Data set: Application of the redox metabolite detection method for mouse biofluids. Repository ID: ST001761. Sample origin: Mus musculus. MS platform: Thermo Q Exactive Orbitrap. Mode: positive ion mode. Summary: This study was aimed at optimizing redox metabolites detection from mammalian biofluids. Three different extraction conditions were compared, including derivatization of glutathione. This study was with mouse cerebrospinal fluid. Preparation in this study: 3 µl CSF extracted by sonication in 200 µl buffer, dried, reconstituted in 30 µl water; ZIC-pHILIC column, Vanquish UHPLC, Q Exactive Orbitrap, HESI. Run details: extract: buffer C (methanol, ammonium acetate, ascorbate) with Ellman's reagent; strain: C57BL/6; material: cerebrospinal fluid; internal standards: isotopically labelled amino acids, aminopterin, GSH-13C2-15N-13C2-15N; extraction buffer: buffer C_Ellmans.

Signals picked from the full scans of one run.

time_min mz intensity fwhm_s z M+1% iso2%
16.82 444.331 2.1e4 20 - - -
16.82 180.102 2.0e4 18 - - -
16.82 352.971 1.8e4 38 - - -
16.85 139.018 8.5e4 9 - - -
16.85 232.042 2.0e4 17 - - -
16.87 213.185 2.5e4 311 - - -
16.87 493.963 2.1e4 23 - - -
16.87 193.159 1.9e4 38 - - -
16.90 611.927 2.5e4 26 - - -
16.90 350.326 2.1e4 71 - - -
16.90 177.112 2.1e4 18 - - -
16.90 187.096 2.0e4 35 - - -
16.90 127.050 1.9e4 244 - - -
16.90 116.002 1.9e4 50 - - -
16.92 456.916 2.8e4 30 - - -
16.92 137.096 2.3e4 158 - - -
16.92 139.087 1.9e4 38 - - -
17.00 142.086 2.5e4 248 - - -
17.00 116.016 2.0e4 57 - - -
17.00 309.227 1.9e4 20 - - -
17.02 175.112 2.8e4 137 - - -
17.02 212.164 2.2e4 256 - - -
17.02 539.163 1.9e4 42 - - -
17.05 375.937 6.3e4 235 - - -
17.05 230.175 2.1e4 26 - - -
17.05 197.008 1.9e4 50 - - -
17.05 124.112 1.9e4 63 - - -
17.05 99.055 1.8e4 17 - - -
17.07 610.983 4.0e4 5 - - -
17.07 185.184 2.1e4 11 - - -
17.10 98.984 3.9e4 12 - - -
17.10 125.037 2.3e4 20 - - -
17.10 144.102 2.0e4 21 - - -
17.12 139.018 9.9e4 30 - - -
17.12 130.933 3.3e4 103 - - -
17.12 188.129 2.6e4 75 - - -
17.12 152.071 1.9e4 20 - - -
17.12 415.210 1.8e4 9 - - -
17.15 173.153 3.2e4 53 - - -
17.17 376.900 1.8e4 41 - - -
17.20 113.071 1.9e4 42 - - -
17.22 526.430 2.4e4 14 - - -
17.22 87.092 2.1e4 57 - - -
17.22 114.111 2.1e4 24 - - -
17.22 413.884 2.0e4 20 - - -
17.25 256.983 4.3e4 175 - - -
17.25 177.112 2.1e4 14 - - -
17.25 187.096 1.9e4 44 - - -
17.30 218.895 2.2e4 121 - - -
17.30 334.961 2.1e4 27 - - -
17.33 375.902 2.8e4 30 - - -
17.33 438.378 2.4e4 42 - - -
17.33 322.295 2.1e4 69 - - -
17.33 166.097 2.0e4 29 - - -
17.33 232.042 1.9e4 47 - - -
17.35 126.091 2.1e4 133 - - -
17.35 223.980 1.9e4 29 - - -
17.38 129.091 2.5e4 48 - - -
17.38 194.154 2.1e4 59 - - -
17.40 221.017 4.4e4 139 - - -
17.40 138.091 3.1e4 68 - - -
17.43 352.921 4.6e4 121 - - -
17.43 247.226 2.0e4 32 - - -
17.43 334.872 1.9e4 33 - - -
17.43 412.850 1.9e4 26 - - -
17.43 327.077 1.9e4 30 - - -
17.45 380.241 2.2e4 9 - - -
17.45 117.102 2.0e4 130 - - -
17.45 143.118 1.9e4 21 - - -
17.48 169.086 2.7e4 66 - - -
17.48 244.190 2.1e4 44 - - -
17.48 405.299 1.9e4 66 - - -
17.50 449.366 2.0e4 24 - - -
17.50 277.179 1.9e4 18 - - -
17.50 390.877 1.8e4 11 - - -
17.53 346.981 3.8e4 149 - - -
17.53 277.957 2.1e4 81 - - -
17.55 139.018 1.0e5 12 - - -
17.55 311.944 5.9e4 184 - - -
17.55 133.101 1.9e4 118 - - -
17.55 195.974 1.8e4 91 - - -
17.58 155.990 3.1e4 83 - - -
17.58 374.062 2.5e4 72 - - -
17.58 126.066 1.9e4 12 - - -
17.60 163.071 9.7e4 29 - - -
17.60 140.118 2.5e4 91 - - -
17.60 375.925 2.1e4 195 - - -
17.65 193.122 2.9e4 163 - - -
17.65 132.102 2.6e4 199 - - -
17.65 166.046 1.9e4 48 - - -
17.65 370.981 1.8e4 45 - - -
17.70 179.990 2.9e4 152 - - -
17.73 351.937 1.1e5 125 - - -
17.73 251.978 3.1e4 143 - - -
17.73 203.143 2.8e4 78 - - -
17.73 269.004 2.1e4 56 - - -
17.73 476.198 2.0e4 39 - - -
17.75 297.960 1.1e5 204 - - -
17.75 181.939 3.2e4 42 - - -
17.75 178.123 2.7e4 333 - - -
17.78 580.322 3.3e4 21 - - -
17.78 240.142 2.7e4 9 - - -
17.78 457.157 2.1e4 98 - - -
17.78 84.044 2.0e4 18 - - -
17.78 453.902 2.0e4 69 - - -
17.78 453.873 1.9e4 12 - - -
17.80 182.165 1.4e5 229 - - -
17.80 176.103 2.9e4 42 - - -
17.80 123.080 2.7e4 252 - - -
17.80 154.123 1.9e4 9 - - -
17.83 233.967 9.3e4 160 - - -
17.83 378.900 4.7e4 115 - - -
17.83 335.906 2.0e4 71 - - -
17.85 257.967 7.2e4 207 - - -
17.85 288.195 1.8e4 54 - - -
17.85 149.071 1.8e4 17 - - -
17.90 412.850 2.3e4 35 - - -
17.90 177.112 1.9e4 30 - - -
17.93 452.880 3.6e4 104 - - -
17.93 125.038 2.9e4 50 - - -
17.95 237.196 4.3e4 211 - - -
17.95 168.123 3.7e4 386 - - -
17.95 145.170 2.8e4 148 - - -
17.95 234.134 1.9e4 18 - - -
17.95 138.066 1.9e4 12 - - -
17.95 222.112 1.9e4 71 - - -
17.95 337.940 1.9e4 47 - - -
17.98 174.001 8.0e4 133 - - -
17.98 400.882 2.4e4 60 - - -
17.98 164.136 2.3e4 89 - - -
17.98 539.163 2.2e4 81 - - -
17.98 194.154 2.2e4 42 - - -
17.98 238.180 2.1e4 189 - - -
17.98 278.268 1.8e4 87 - - -
18.00 191.128 2.3e4 33 - - -
18.00 219.971 2.2e4 51 - - -
18.03 87.044 2.3e4 103 - - -
18.05 185.117 3.0e4 136 - - -
18.08 98.984 3.5e4 71 - - -
18.08 180.102 2.3e4 41 - - -
18.08 173.117 2.1e4 187 - - -
18.08 166.086 2.0e4 9 - - -
18.10 139.018 9.0e4 18 - - -
18.10 300.923 4.2e4 72 - - -
18.10 250.994 2.8e4 106 - - -
18.10 200.172 2.0e4 48 - - -
18.10 327.077 1.9e4 26 - - -
18.13 274.944 1.2e5 175 - - -
18.13 274.994 9.9e4 180 - - -
18.13 686.199 2.2e4 77 - - -
18.15 482.404 1.8e4 36 - - -
18.18 194.085 1.2e5 192 - - -
18.18 164.103 6.1e4 36 - - -
18.18 146.165 2.3e4 14 - - -
18.18 220.133 2.2e4 54 - - -
18.18 234.148 1.8e4 24 - - -
18.21 215.973 2.5e4 116 - - -
18.21 376.900 2.2e4 44 - - -
18.21 125.038 2.1e4 23 - - -
18.23 225.196 2.3e4 95 - - -
18.23 157.086 2.2e4 74 - - -
18.23 173.081 1.9e4 15 - - -
18.26 280.983 5.3e4 184 - - -
18.28 170.117 2.6e4 42 - - -
18.28 438.378 2.3e4 45 - - -
18.28 413.884 2.0e4 75 - - -
18.31 213.098 9.6e4 115 - - -
18.31 340.267 3.1e4 175 - - -
18.31 116.107 3.0e4 204 - - -
18.31 372.065 2.7e4 140 - - -
18.31 297.925 2.2e4 77 - - -
18.31 156.077 1.8e4 11 - - -
18.31 150.091 1.8e4 15 - - -
18.33 139.018 7.8e4 9 - - -
18.33 74.098 3.5e4 15 - - -
18.33 125.107 3.1e4 90 - - -
18.33 232.042 2.0e4 33 - - -
18.38 418.892 3.1e4 59 - - -
18.41 158.118 3.3e4 63 - - -
18.43 143.154 4.2e4 38 - - -
18.43 202.069 4.0e4 35 - - -
18.43 185.165 3.8e4 56 - - -
18.43 154.050 2.2e4 136 - - -
18.43 183.168 1.8e4 35 - - -
18.46 119.040 7.5e4 101 - - -
18.46 241.154 4.1e4 86 - - -
18.46 155.118 4.0e4 9 - - -
18.46 83.060 3.6e4 8 - - -
18.46 156.102 3.6e4 9 - - -
18.46 96.081 3.2e4 42 - - -
18.46 127.112 3.0e4 80 - - -
18.46 114.111 2.8e4 100 - - -
18.46 100.039 2.8e4 130 - - -
18.46 156.150 2.7e4 232 - - -
18.46 251.046 2.6e4 30 - - -
18.46 118.050 2.5e4 92 - - -
18.46 98.096 2.3e4 33 - - -
18.46 118.068 2.3e4 81 - - -
18.46 101.071 2.2e4 24 - - -
18.46 166.097 2.2e4 30 - - -
18.46 116.071 2.1e4 62 - - -
18.46 145.019 2.1e4 63 - - -
18.46 168.138 2.1e4 98 - - -
18.46 208.133 2.0e4 29 - - -
18.46 124.112 2.0e4 24 - - -
18.46 412.850 1.9e4 26 - - -
18.46 317.149 1.9e4 26 - - -
18.46 84.044 1.9e4 41 - - -
18.46 223.169 1.8e4 20 - - -
18.48 166.107 2.6e4 195 - - -
18.48 338.894 2.1e4 77 - - -
18.53 125.037 1.8e4 9 - - -
18.56 220.919 2.4e4 24 - - -
18.56 182.024 2.1e4 54 - - -
18.56 180.003 2.0e4 112 - - -
18.58 128.071 2.7e4 24 - - -
18.58 152.071 2.2e4 32 - - -
18.58 337.940 2.0e4 26 - - -
18.63 273.960 1.1e5 130 - - -
18.63 139.018 8.2e4 15 - - -
18.63 189.148 3.0e4 44 - - -
18.63 140.959 2.2e4 56 - - -
18.63 125.038 1.8e4 26 - - -
18.66 120.024 8.5e4 160 - - -
18.66 340.915 2.6e4 100 - - -
18.66 194.154 2.4e4 12 - - -
18.66 178.956 2.0e4 15 - - -
18.66 476.198 2.0e4 59 - - -
18.66 87.092 1.9e4 29 - - -
18.68 196.967 5.5e4 100 - - -
18.68 102.013 4.3e4 91 - - -
18.68 98.984 3.7e4 39 - - -
18.68 334.873 2.7e4 81 - - -
18.68 297.925 2.5e4 29 - - -
18.68 144.043 2.2e4 80 - - -
18.68 124.076 2.1e4 14 - - -
18.68 360.864 1.9e4 27 - - -
18.68 214.180 1.8e4 21 - - -
18.71 236.113 3.2e4 44 - - -
18.71 195.983 2.8e4 66 - - -
18.71 335.907 2.2e4 8 - - -
18.71 312.899 2.2e4 50 - - -
18.71 550.217 2.1e4 27 - - -
18.73 438.840 3.6e4 101 - - -
18.73 260.912 2.0e4 27 - - -
18.76 219.983 8.2e4 137 - - -
18.76 143.118 1.9e4 50 - - -
18.78 278.927 2.0e4 35 - - -
18.81 154.123 2.2e4 23 - - -
18.81 457.157 1.9e4 60 - - -
18.83 375.902 2.9e4 69 - - -
18.83 311.164 2.3e4 15 - - -
18.86 139.018 7.2e4 24 - - -
18.86 185.154 3.1e4 36 - - -
18.86 166.046 2.3e4 50 - - -
18.88 322.905 1.8e4 21 - - -
18.88 237.169 1.8e4 65 - - -
18.91 186.944 9.9e4 66 - - -
18.91 400.856 4.2e4 56 - - -
18.91 300.897 3.9e4 48 - - -
18.91 298.922 2.2e4 50 - - -
18.91 187.180 2.2e4 57 - - -
18.91 392.287 2.0e4 33 - - -
18.93 136.950 1.0e5 399 - - -
18.93 422.864 4.7e4 32 - - -
18.93 384.879 2.1e4 12 - - -
18.93 200.951 2.0e4 9 - - -
18.96 218.949 1.3e5 54 - - -
18.96 202.933 2.5e4 33 - - -
18.96 180.102 2.1e4 17 - - -
18.96 214.939 2.1e4 30 - - -
18.98 362.897 9.4e4 32 - - -
18.98 268.893 9.2e4 21 - - -
18.98 226.936 6.8e4 23 - - -
18.98 284.920 4.9e4 15 - - -
18.98 322.879 3.6e4 14 - - -
18.98 280.911 2.3e4 11 - - -
18.98 177.112 2.0e4 29 - - -
18.98 422.838 1.9e4 30 - - -
19.01 292.908 6.9e4 14 - - -
19.01 250.891 3.9e4 14 - - -
19.01 290.884 3.9e4 17 - - -
19.01 366.868 3.2e4 21 - - -
19.01 239.128 2.3e4 74 - - -
19.01 280.923 2.0e4 8 - - -
19.03 308.885 1.2e5 18 - - -
19.03 242.914 6.6e4 20 - - -
19.03 206.943 5.3e4 24 - - -
19.03 586.785 4.6e4 12 - - -
19.03 557.246 3.7e4 77 - - -
19.03 388.851 3.7e4 11 - - -
19.03 214.032 3.5e4 77 - - -
19.03 472.833 2.7e4 8 - - -
19.03 262.912 1.9e4 8 - - -
19.06 374.857 1.0e5 14 - - -
19.06 414.849 8.5e4 15 - - -
19.06 546.793 6.4e4 27 - - -
19.06 250.051 6.0e4 14 - - -
19.06 169.133 4.2e4 143 - - -
19.06 398.872 3.6e4 17 - - -
19.06 240.930 3.6e4 20 - - -
19.06 306.902 3.3e4 14 - - -
19.06 358.879 3.3e4 14 - - -
19.06 464.843 2.6e4 9 - - -
19.06 412.866 2.4e4 9 - - -
19.06 172.097 2.2e4 15 - - -
19.06 129.091 2.2e4 77 - - -
19.06 187.096 1.9e4 44 - - -
19.06 405.299 1.8e4 39 - - -
19.09 484.895 8.8e4 74 - - -
19.09 652.756 5.3e4 12 - - -
19.09 454.842 4.1e4 14 - - -
19.09 444.850 3.4e4 21 - - -
19.09 478.837 3.3e4 14 - - -
19.09 79.021 2.6e4 204 - - -
19.09 676.769 2.1e4 9 - - -
19.11 286.928 1.0e5 29 - - -
19.11 378.878 5.6e4 14 - - -
19.11 418.871 4.6e4 72 - - -
19.11 590.806 3.9e4 27 - - -
19.11 480.821 3.5e4 12 - - -
19.11 374.062 2.1e4 29 - - -
19.14 551.812 7.2e4 18 - - -
19.14 498.830 7.0e4 15 - - -
19.14 584.798 6.7e4 23 - - -
19.14 484.843 6.0e4 21 - - -
19.14 128.948 5.8e4 8 - - -
19.14 524.835 3.4e4 69 - - -
19.14 679.770 2.7e4 9 - - -
19.14 418.961 2.7e4 12 - - -
19.14 496.819 2.3e4 8 - - -
19.14 151.075 2.2e4 152 - - -
19.14 758.719 2.2e4 11 - - -
19.14 183.138 1.9e4 35 - - -
19.16 752.762 2.8e4 15 - - -
19.19 531.816 6.6e4 14 - - -
19.19 637.779 4.0e4 12 - - -
19.19 647.781 2.8e4 8 - - -
19.21 626.788 3.8e4 20 - - -
19.21 191.128 2.2e4 35 - - -
19.21 403.305 2.0e4 11 - - -
19.21 858.727 2.0e4 12 - - -
19.24 690.762 2.7e4 15 - - -
19.26 806.729 3.2e4 17 - - -
19.26 251.070 2.1e4 15 - - -
19.29 772.284 3.1e4 11 - - -
19.29 876.276 3.0e4 12 - - -
19.29 294.227 2.8e4 41 - - -
19.29 332.005 2.2e4 78 - - -
19.29 239.127 2.1e4 14 - - -
19.31 857.735 3.0e4 15 - - -
19.31 256.059 2.6e4 14 - - -
19.31 553.311 2.1e4 11 - - -
19.31 87.044 2.0e4 15 - - -
19.34 625.800 6.9e4 18 - - -
19.34 846.746 5.3e4 50 - - -
19.34 708.311 3.6e4 17 - - -
19.34 274.925 3.1e4 6 - - -
19.34 761.792 3.0e4 11 - - -
19.34 197.154 3.0e4 303 - - -
19.34 626.290 2.5e4 12 - - -
19.34 164.136 2.3e4 18 - - -
19.34 280.162 2.2e4 75 - - -
19.34 112.039 2.2e4 17 - - -
19.36 921.710 4.5e4 44 - - -
19.36 912.693 4.0e4 57 - - -
19.36 312.907 3.9e4 71 - - -
19.36 615.311 3.6e4 48 - - -
19.36 128.968 3.5e4 15 - - -
19.36 120.089 2.5e4 68 - - -
19.36 155.070 2.1e4 17 - - -
19.36 121.086 2.1e4 15 - - -
19.36 539.163 1.8e4 11 - - -
19.39 128.946 1.2e5 30 - - -
19.39 212.032 1.1e5 45 - - -
19.39 273.167 3.9e4 68 - - -
19.41 864.783 1.1e5 41 - - -
19.41 890.708 4.9e4 45 - - -
19.41 440.943 4.8e4 8 - - -
19.41 519.821 3.6e4 17 - - -
19.41 677.311 3.3e4 45 - - -
19.41 261.130 2.8e4 20 - - -
19.41 315.906 2.4e4 12 - - -
19.41 250.891 2.3e4 14 - - -
19.44 128.961 1.1e5 29 - - -
19.44 613.338 3.9e4 9 - - -
19.44 168.953 3.5e4 16 - - -
19.44 657.301 3.4e4 14 - - -
19.44 196.133 2.4e4 240 - - -
19.44 137.096 2.4e4 15 - - -
19.46 656.802 1.4e5 50 - - -
19.46 128.993 1.2e5 29 - - -
19.46 84.964 3.6e4 32 - - -
19.46 172.097 2.8e4 9 - - -
19.46 251.070 2.8e4 8 - - -
19.46 193.122 2.8e4 9 - - -
19.46 183.138 2.1e4 11 - - -
19.46 133.101 2.0e4 15 - - -
19.49 678.769 1.0e5 42 - - -
19.49 393.863 8.3e4 21 - - -
